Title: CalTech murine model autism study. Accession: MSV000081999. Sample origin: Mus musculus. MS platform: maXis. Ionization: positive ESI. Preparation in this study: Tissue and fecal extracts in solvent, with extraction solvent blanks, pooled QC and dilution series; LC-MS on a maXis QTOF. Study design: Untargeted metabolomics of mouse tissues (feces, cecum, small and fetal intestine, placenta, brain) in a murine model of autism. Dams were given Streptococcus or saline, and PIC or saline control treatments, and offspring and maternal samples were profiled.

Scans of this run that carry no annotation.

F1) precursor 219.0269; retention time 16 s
219.0267	999
156.8868	261
126.0542	61
104.1054	57
114.0640	52
156.0999	50
213.1614	45
197.9434	34

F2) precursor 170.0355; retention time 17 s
170.0352	999
152.0278	156
151.0482	59
124.0074	33
165.0219	28
154.0251	26
124.0874	22

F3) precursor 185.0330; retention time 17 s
125.0007	999
86.0971	683
126.0029	194
185.0321	104
87.1020	102
167.0201	93
143.0336	75
104.1097	60
179.0421	57
97.9685	53
84.0823	51
143.0180	49
98.9748	35
93.0554	29

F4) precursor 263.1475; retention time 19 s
132.0775	999
136.0399	166
134.0467	157
152.0774	155
221.0486	138
204.0554	95
196.9222	90
148.0585	81
162.0422	79
145.0566	76
138.0612	73
144.0675	73
155.1209	73
177.0063	73
97.0288	71
150.9666	71
84.0456	65
133.0850	65

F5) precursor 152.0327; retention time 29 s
152.0332	999
136.0151	660
110.0331	284
129.0013	284
132.9698	257
90.9487	229
109.9913	202
110.9772	183

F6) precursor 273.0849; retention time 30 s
137.0461	999
246.0099	124
264.0387	124
138.0534	122
191.9665	120
119.0386	91
185.0620	91
229.0600	79
152.0594	74
230.0535	74
231.0226	74
202.9844	72
229.9847	72
222.0295	69
162.0420	65
219.9863	65
244.9745	62
251.9797	62

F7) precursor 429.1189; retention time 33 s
307.0854	999
130.0489	286
308.0877	157
355.0741	134
177.0339	125
136.0645	72
231.0442	66
84.0467	65
185.0398	53
179.0505	53
261.0587	45
158.0469	40
181.0625	38
133.0499	36
216.0224	35
113.0344	34
183.0851	32
235.0213	31

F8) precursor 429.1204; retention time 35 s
307.0845	999
130.0502	263
231.0450	142
136.0635	114
355.0758	105
308.0844	103
113.0364	93
84.0458	89
177.0368	65
179.0501	64
245.0777	61
140.0172	56
409.0888	50
276.0726	49
185.0391	45
76.0405	40
307.0225	37
243.0431	35

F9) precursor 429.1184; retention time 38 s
307.0850	999
308.0859	303
409.0903	135
130.0543	109
123.0628	93
136.0615	93
419.9082	93
177.0339	90
106.1045	82
355.0783	79
162.0202	72
231.0450	64
105.0360	61
418.6689	61
85.0315	58
241.0326	58
227.0516	56
307.0417	53

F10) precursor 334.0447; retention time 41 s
334.0468	999
130.0477	340
231.0497	322
84.0469	252
183.9534	207
227.0228	137
323.9964	133
233.0625	122
302.0006	122
307.0270	122
170.0135	115
245.0666	115
203.0508	111
169.9467	104
279.9658	104
149.0623	100
215.0413	100
234.9645	100

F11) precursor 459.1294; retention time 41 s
148.0609	999
305.0961	679
130.0517	396
231.0423	343
235.0179	210
307.0804	196
355.0809	163
259.0975	156
356.0677	133
185.0603	127
141.0227	123
209.0072	117
232.0538	113
348.9654	113
319.0698	103
404.4465	103
429.2831	103
177.0349	100

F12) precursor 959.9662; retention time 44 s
959.9650	999
191.1720	132
877.4709	112
575.8779	92
716.9231	82
428.9638	79
615.1508	73
627.5447	73
817.8342	73
822.3087	73
956.8021	73
356.1489	69
631.9239	69
713.9529	69
738.9179	69
894.4339	63
407.1066	59
939.6776	59

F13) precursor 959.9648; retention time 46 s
959.9587	999
957.9856	286
302.8162	129
632.8136	122
722.7026	100
742.2344	97
669.8948	90
295.9041	86
723.4480	82
739.9812	82
864.6300	82
299.1615	79
420.3623	75
850.6577	75
115.0416	72
957.7927	68
608.7866	61
821.9158	61

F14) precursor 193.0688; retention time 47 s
170.0661	999
136.0619	514
150.9694	276
132.9558	249
164.9857	207
174.9679	180
193.0685	96
171.9915	88
122.0737	83
88.0210	72
179.0763	70
175.0996	65
147.8665	61
183.0190	61
185.9848	61
99.0444	60
190.0382	60
173.9839	58

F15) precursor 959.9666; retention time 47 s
959.9673	999
885.9089	168
558.7496	147
815.9203	122
773.3720	118
718.3857	115
836.7601	104
595.9515	100
618.7442	100
491.3914	97
135.0056	93
461.9083	93
509.8263	93
466.3364	90
601.8932	86
787.0758	79
809.0977	79
649.8807	75

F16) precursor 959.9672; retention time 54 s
959.9650	999
957.9865	274
659.2607	123
174.0362	112
732.2711	97
814.7126	87
813.2361	83
691.9540	79
719.6574	76
789.8096	76
357.9066	69
589.7310	69
653.6995	69
332.0937	65
370.8381	65
570.2448	54
878.4874	54
741.8939	43

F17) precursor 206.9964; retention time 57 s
206.9936	999
98.9758	214
164.9832	206
158.9750	188
153.0078	129
162.9689	111
142.9576	92
146.9794	92
165.9992	88
117.9532	85
188.9842	81
196.9844	81
163.9882	74
165.9640	66
134.9649	63
159.9720	63
164.0285	59
148.9433	44

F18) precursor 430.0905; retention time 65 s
137.0460	999
327.0051	513
345.0173	228
208.9779	210
298.0499	196
232.0254	179
250.9861	157
328.0059	128
364.0671	113
269.0885	74
218.9724	70
133.0493	67
226.9830	64
346.0179	61
325.0129	58
323.0144	53
152.0569	52
328.9936	52

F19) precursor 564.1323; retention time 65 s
137.0466	999
327.0039	523
364.0676	271
430.0932	207
269.0893	201
345.0160	184
459.0464	122
298.0448	107
323.0075	81
152.0575	79
328.0084	77
138.0473	57
232.0259	53
329.0418	50
292.9978	49
321.0060	46
208.9770	40
365.0697	39

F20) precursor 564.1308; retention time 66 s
137.0472	999
327.0054	464
298.0491	202
269.0893	169
345.0175	165
364.0655	161
430.0906	140
138.0478	116
328.0044	83
365.0659	75
459.0476	67
152.0577	65
344.0484	56
326.0211	53
208.9765	48
250.9945	47
293.0796	39
326.0471	39

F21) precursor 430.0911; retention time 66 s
137.0473	999
327.0032	638
345.0157	348
298.0477	249
232.0258	227
208.9788	180
328.0064	123
383.0303	122
269.0888	116
138.0453	109
250.9907	104
325.0068	80
346.0156	72
299.0495	68
323.0067	67
329.0392	61
344.0548	61
152.0580	60

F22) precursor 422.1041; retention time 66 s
224.0401	999
290.0605	728
137.0477	437
250.9876	374
329.0430	372
356.0824	348
311.0321	326
422.1050	274
193.0014	188
268.9986	167
330.0515	85
206.9984	81
174.0325	47
174.9953	45
208.9733	45
290.1092	44
234.0538	42
357.0860	41

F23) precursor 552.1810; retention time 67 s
152.0568	999
284.1002	575
153.0591	119
285.0999	65
137.0458	58
135.0282	45
422.1000	22

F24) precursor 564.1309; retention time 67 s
137.0461	999
327.0093	511
364.0756	230
298.0500	204
430.0905	179
269.0910	156
208.9753	155
325.0099	150
459.0476	148
152.0558	134
138.0523	118
292.0724	104
429.1159	94
232.0296	86
285.1045	86
345.0131	86
477.0489	83
291.0743	78

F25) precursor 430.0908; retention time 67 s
137.0472	999
327.0032	610
345.0156	256
232.0242	224
208.9770	165
298.0458	159
344.0522	110
206.9969	104
251.9861	104
325.0131	102
250.9827	99
152.0586	97
323.0085	95
369.0173	93
328.0082	89
269.0889	78
138.0459	74
136.0635	70

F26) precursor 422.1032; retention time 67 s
224.0436	999
290.0610	778
137.0477	636
250.9861	559
329.0410	461
311.0312	341
356.0822	328
208.9764	259
193.0052	251
383.0291	188
174.9926	134
207.0028	131
269.0003	117
174.0316	112
251.9943	101
270.9998	101
119.0348	93
291.0471	87

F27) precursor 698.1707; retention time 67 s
137.0459	999
327.0040	329
345.0197	294
269.0851	253
270.0897	241
429.0973	231
430.0958	223
563.6517	223
459.0482	158
591.1068	120
250.9922	100
559.1441	98
180.1131	93
248.9830	83
375.0417	80
590.6148	73
139.0464	70
407.0206	70

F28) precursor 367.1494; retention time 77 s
367.1490	999
229.1007	410
247.1087	315
156.0829	234
304.1180	230
184.0744	203
230.1046	203
231.0934	194
138.0505	180
171.0966	180
170.0317	175
170.0635	175
199.0905	166
333.1221	166
350.1342	166
180.0848	162
203.0921	162
137.9392	153

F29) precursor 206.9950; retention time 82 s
206.9950	999
116.9865	256
150.9724	218
183.0243	189
98.9768	160
133.9599	143
177.9868	139
131.0883	134
164.9841	130
123.0237	122
178.9720	122
144.9556	113
175.9736	92
184.8189	84
185.0347	84
142.9404	80
162.0108	80
165.9927	80

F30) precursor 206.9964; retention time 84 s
206.9952	999
164.9833	585
126.9489	130
132.9637	126
115.0350	119
185.0302	116
105.0132	105
117.0500	105
146.9631	95
150.9696	91
156.9825	91
175.9770	88
85.0630	81
145.9555	70
180.9834	67
176.9869	49
178.9813	42

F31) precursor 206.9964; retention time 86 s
206.9938	999
164.9840	391
183.0217	213
182.0448	194
132.9580	154
84.9598	138
166.9811	138
98.9743	122
165.9858	99
134.9751	91
176.9845	91
133.9651	87
184.9716	87
156.9598	79
175.9852	79
147.9803	75
177.9775	71
158.9737	67

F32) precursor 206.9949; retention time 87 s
206.9946	999
164.9855	465
162.9713	225
168.9787	185
134.9724	152
178.9667	140
158.9743	124
179.0276	124
150.9693	120
145.9680	116
82.0278	112
190.1394	108
185.0102	104
135.0159	100
191.0235	100
184.9854	96
123.9639	88
154.9676	88

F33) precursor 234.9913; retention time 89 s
192.9784	999
210.9880	534
150.9691	439
132.9577	412
174.9714	282
193.9810	198
164.9869	191
207.0147	168
158.9952	122
159.0843	118
234.9892	111
133.9581	103
160.9926	95
151.9629	92
177.9373	92
201.0446	92
209.9886	92
175.0155	88

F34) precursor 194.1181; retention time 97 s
194.1197	999
135.0467	344
150.9737	252
190.0024	174
153.9843	170
165.9890	151
155.9612	147
170.9841	147
164.9897	142
171.9944	133
132.9296	124
148.9910	110
183.0159	105
148.9705	96
132.9604	92

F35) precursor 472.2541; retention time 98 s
472.2514	999
470.2335	87
125.0748	64
359.1879	60
408.1858	55
173.0901	54
464.2310	54
374.1880	51
299.1815	47
422.8227	47
272.8636	46
114.0525	44
115.0597	44
290.1783	43
338.1764	43
417.4417	43
102.0676	41
389.1947	41

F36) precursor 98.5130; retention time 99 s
87.0048	999
96.0082	834
95.0145	363
74.9776	231

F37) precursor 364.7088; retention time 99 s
364.7068	999
152.0677	137
216.1013	125
326.2112	116
214.1582	113
259.1343	101
268.1492	101
306.0216	101
318.8866	101
89.0599	98
312.2008	98
216.1354	92
250.1656	92
331.9375	92
170.0642	89
145.0964	86
260.9593	86
319.1567	86

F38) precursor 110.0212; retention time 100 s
87.0046	999
96.0100	307
99.0083	126
95.0107	106

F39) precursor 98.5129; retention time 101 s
96.0116	999
87.0045	809
86.0074	284
79.0186	248
88.0157	241
90.9479	241

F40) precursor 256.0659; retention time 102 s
256.0639	999
173.9868	730
155.9758	726
149.0057	529
167.0203	358
132.9587	224
112.0441	188
193.0327	184
151.0711	170
254.1401	170
213.9471	166
239.1508	166
214.9875	161
150.9687	152
153.0693	143
179.1842	143
157.9729	139
197.0076	139

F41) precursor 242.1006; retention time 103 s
242.1019	999
155.9767	154
224.0886	108
98.9764	87
153.0527	56
109.0997	54
139.9987	54
177.0123	52
239.1601	48
136.9563	46
176.0245	46
196.9965	41
202.0563	41
114.0594	39
225.1466	39
173.9753	38
141.0053	36
181.0277	34

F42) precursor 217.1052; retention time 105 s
217.1069	999
173.9864	351
155.9742	254
132.9576	244
192.9790	151
142.9544	80
150.9736	80
157.9694	80
174.9833	78
204.0235	68
98.9788	62
172.9813	62
148.0602	58
210.9847	58
156.9842	54
171.8708	54
130.0482	50
193.0040	50

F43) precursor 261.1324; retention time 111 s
261.1346	999
132.1029	192
198.1144	116
222.0698	114
195.0223	112
242.0063	112
116.9864	98
184.1574	68
102.0579	64
235.0358	55
98.9807	52
245.1400	52
173.9847	50
213.0319	50
244.1229	50
164.9612	48
198.0762	48
243.1315	48

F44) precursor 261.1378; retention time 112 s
261.1411	999
132.1020	274
168.9792	152
98.9762	139
244.1260	135
133.1106	125
197.1358	112
161.0291	109
150.9875	102
195.0156	96
84.0465	89
221.0128	86
130.9983	76
167.1174	76
142.0357	63
192.9991	63
200.2012	63
219.0315	63

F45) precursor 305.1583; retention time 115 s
305.1586	999
113.0594	136
161.0607	122
282.9435	112
220.9458	101
160.9908	98
243.0647	98
201.9798	91
227.2040	87
86.0993	80
203.9661	80
283.0199	80
247.0938	77
186.8137	73
213.0822	73
221.0916	66
255.0744	66
131.0859	63

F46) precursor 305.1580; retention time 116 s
305.1568	999
146.0602	155
201.0452	121
84.0803	88
244.1378	80
303.1404	80
160.0462	75
208.0466	72
267.0390	72
188.0698	69
213.1589	69
110.0710	63
258.0915	63
221.1187	61
131.0700	58
229.0987	58
275.9655	58
178.0351	55

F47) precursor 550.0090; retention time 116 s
526.9980	999
526.5018	600
527.4890	361
115.9625	197
544.5978	197
547.3277	185
443.1979	176
330.1253	172
133.9723	168
527.9774	168
545.3965	168
547.1584	168
456.2611	164
137.0761	160
374.1454	160
494.7470	160
528.5037	160
545.8610	160

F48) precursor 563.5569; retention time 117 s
136.0629	999
563.5576	657
508.0019	419
428.0338	226
561.1503	205
167.0766	193
472.5394	189
226.1219	177
473.5261	165
507.0446	165
451.4973	157
335.0038	153
561.2970	153
410.0009	145
527.2107	141
403.1094	137
416.9775	137
503.2519	137

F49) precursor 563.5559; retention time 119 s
563.5602	999
136.0615	778
428.0333	497
330.0606	387
173.1318	323
429.0454	280
508.0002	280
115.0879	272
399.0979	247
561.4373	247
464.1239	225
561.6775	221
458.2817	217
443.6538	208
82.0643	204
314.0424	196
175.0337	179
174.1365	174

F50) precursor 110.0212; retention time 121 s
99.0139	999
96.0101	535
87.0041	430
98.0149	270
77.9988	211
88.0058	181
110.0205	181
82.9955	135
98.9955	131
86.0087	118
104.0165	118
107.0349	97
90.0826	84
99.9490	80
88.9523	46

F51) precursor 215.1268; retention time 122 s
215.1273	999
191.9717	200
132.9569	165
156.9544	151
209.9812	125
175.9807	104
189.0044	104
173.9520	93
192.9839	93
190.9883	90
133.1085	81
170.9960	78
148.9761	75
149.9492	72
197.1295	67
140.9512	64
186.0242	61
150.9747	55

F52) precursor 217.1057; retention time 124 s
217.1060	999
173.9846	216
176.0239	78
166.0989	76
188.1256	76
177.0027	74
131.9694	71
166.0753	71
98.9774	69
115.0562	69
206.9476	69
167.1063	67
121.0654	64
150.9803	64
131.0000	59
152.0265	55
155.9734	55
164.0714	50

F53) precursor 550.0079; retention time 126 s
526.9943	999
526.4944	265
115.9590	195
527.4935	127
207.0433	109
229.1558	100
538.5022	93
273.7788	86
171.1503	82
531.5348	82
542.9917	79
469.9872	75
386.4388	72
200.1131	70
166.1051	66
167.1146	66
185.1699	66
216.1314	66

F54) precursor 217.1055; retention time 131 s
217.1055	999
173.9860	324
206.0791	124
155.9764	115
151.9690	97
195.9481	97
149.9915	70
176.9538	64
142.9510	58
177.0004	58
144.0758	54
174.9685	54
98.9743	45
150.0125	45

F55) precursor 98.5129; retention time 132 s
96.0107	999
87.0063	513
95.9937	212
91.9240	144

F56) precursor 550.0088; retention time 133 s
526.9927	999
527.5015	262
115.9624	195
526.4976	191
496.4507	170
531.5004	159
538.5200	159
131.0063	145
527.9986	145
150.0135	135
250.9455	131
254.1408	131
85.0079	128
133.9783	128
321.9330	128
461.1587	128
339.0551	120
97.0296	117

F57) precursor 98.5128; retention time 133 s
87.0051	999
96.0101	431
95.0140	198
78.0019	155
97.0106	146
82.9966	116
90.9458	77

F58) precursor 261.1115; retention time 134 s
261.1106	999
195.0206	125
181.0478	113
219.1023	110
225.1493	98
189.1643	85
132.9534	75
140.9959	75
132.0142	65
221.1044	63
165.0022	60
195.9717	58
244.1171	55
188.9969	53
244.0799	53
159.0030	50
237.1105	48
209.0138	45

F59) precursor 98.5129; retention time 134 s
87.0052	999
96.0106	975
90.9464	188

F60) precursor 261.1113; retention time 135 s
261.1126	999
117.0704	137
258.0692	109
197.0133	99
147.0362	87
187.9236	83
176.0213	78
172.0861	71
195.0228	71
147.0768	66
237.0321	66
162.0883	64
187.9967	64
218.0339	57
240.2811	57
140.0054	50
198.1295	50
220.1038	47

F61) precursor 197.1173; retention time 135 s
173.9858	999
197.1195	881
155.9744	795
142.9533	244
174.9784	211
150.9702	186
174.0745	147
132.9602	140
121.0677	136
168.9850	136
81.0682	132
134.9924	132
106.9967	100
137.0928	100
176.0216	100
117.0737	97
129.0700	93
108.9606	90

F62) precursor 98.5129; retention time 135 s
87.0040	999
96.0088	500
95.0114	127

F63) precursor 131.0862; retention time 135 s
131.0862	999
86.0953	262
103.0551	213
110.0174	111
105.0423	108
113.9668	108
99.0068	95
129.0642	95
91.0548	88

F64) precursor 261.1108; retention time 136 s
261.1118	999
137.0774	107
194.9938	107
139.1118	98
245.9592	90
158.9894	72
219.9939	67
131.0048	61
218.0278	58
98.9774	55
193.0163	55
227.1629	55
127.1109	52
192.1111	43
186.9849	38

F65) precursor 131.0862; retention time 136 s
131.0868	999
103.0530	197
113.9598	165
128.0224	115
116.0634	106
129.0689	74
114.0527	71
126.9687	59
86.0950	56
90.9038	53

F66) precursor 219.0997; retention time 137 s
219.0985	999
167.0277	120
177.0122	108
197.0667	95
87.0521	92
159.0911	89
175.0757	86
195.0483	86
148.0786	67
177.0860	67
177.1626	67
146.0987	51
157.9720	51
127.0530	48

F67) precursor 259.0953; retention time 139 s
219.1014	999
136.1195	362
235.9975	352
237.1174	348
197.1223	236
113.0638	174
150.9806	174
234.9769	159
83.0887	150
123.1145	150
192.9975	150
214.0665	150
148.0423	140
176.9706	135
182.1161	135
166.9796	130
238.1012	130
254.0164	130

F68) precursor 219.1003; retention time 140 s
219.1000	999
131.0898	149
185.9876	115
149.0000	107
172.9619	107
175.0179	96
177.0934	96
147.1185	93
198.0491	90
143.0863	87
173.1163	84
159.0049	79
161.0981	76
130.0442	73
171.0845	73
184.0731	70
192.0106	59
159.0805	53

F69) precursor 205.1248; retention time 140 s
205.1269	999
129.0666	141
103.0238	137
184.0459	125
142.0779	113
181.0674	109
137.0259	97
186.0743	93
187.1173	93
121.9649	85
128.0959	77
164.9860	77
131.0834	72
123.9703	68
158.9704	68
182.0430	56
146.0136	48

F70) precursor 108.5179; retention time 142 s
98.5128	999
86.0112	128
95.0105	75
97.5137	75

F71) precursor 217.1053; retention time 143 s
217.1046	999
132.9609	177
150.9717	155
103.9564	92
127.0804	92
191.1021	89
105.0689	85
195.0261	82
199.1386	82
180.9243	79
176.1514	73
198.0558	73
155.9839	70
123.0798	66
191.9927	66
211.9449	63
128.9892	60
171.0774	57

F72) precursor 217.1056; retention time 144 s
217.1026	999
173.9883	394
174.9603	214
155.9844	210
192.9774	150
126.0297	113
194.0439	105
150.9651	101
189.0898	98
196.0511	98
151.9738	90
151.9395	83
168.9788	83
150.9844	79
156.9590	71
161.1346	71
162.9922	56
206.9166	56

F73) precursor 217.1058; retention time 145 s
217.1049	999
132.9589	237
95.0824	155
192.9850	142
174.9681	134
194.9894	134
146.9943	129
188.8908	129
202.0842	129
133.9397	121
185.0542	121
142.9557	116
176.9774	116
112.9796	108
158.0120	108
119.9432	99
155.9766	95
129.9940	90

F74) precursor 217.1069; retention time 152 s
217.1084	999
173.9815	106
106.9140	87
181.1291	75
133.9692	63
193.9247	63
211.0139	63
130.9845	60
161.0942	60
159.0079	58
192.9755	58
132.9696	53
132.9551	51
147.0845	51
151.9419	46
169.9486	43
196.9820	43
175.0199	36
